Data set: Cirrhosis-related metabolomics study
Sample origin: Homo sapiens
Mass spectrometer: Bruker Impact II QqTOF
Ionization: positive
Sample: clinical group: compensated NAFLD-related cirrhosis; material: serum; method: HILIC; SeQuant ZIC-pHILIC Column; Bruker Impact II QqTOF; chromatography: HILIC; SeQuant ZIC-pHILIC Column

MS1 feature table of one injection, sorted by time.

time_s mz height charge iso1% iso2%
245 714.343 1.1e3 - - -
245 868.212 1.1e3 - - -
245 619.353 1.1e3 - - -
245 871.612 1.0e3 - - -
245 879.823 1.0e3 - - -
245 864.812 1.0e3 - - -
245 741.524 9.8e2 - - -
245 847.999 9.2e2 - - -
245 680.153 9.2e2 - - -
248 630.394 2.2e3 - - -
248 768.747 2.2e3 - - -
248 792.163 2.0e3 - - -
248 762.744 2.0e3 - - -
248 786.358 2.0e3 - - -
248 281.166 1.9e3 - - -
248 815.577 1.9e3 - - -
248 692.495 1.8e3 - - -
248 751.135 1.8e3 - - -
248 821.183 1.7e3 - - -
248 792.363 1.7e3 - - -
248 757.538 1.7e3 2 58 -
248 739.727 1.6e3 - - -
248 801.367 1.6e3 - - -
248 798.165 1.6e3 - - -
248 774.948 1.5e3 - - -
248 699.498 1.5e3 - - -
248 826.985 1.5e3 - - -
248 258.156 1.4e3 - - -
248 798.363 1.4e3 - - -
248 709.174 1.4e3 3 90 -
248 526.274 1.4e3 - - -
248 801.169 1.4e3 - - -
248 754.534 1.3e3 - - -
248 728.118 1.3e3 - - -
248 765.346 1.2e3 - - -
248 788.556 1.2e3 - - -
248 750.703 1.2e3 - - -
248 807.374 1.2e3 - - -
248 710.305 1.1e3 - - -
248 728.317 1.1e3 - - -
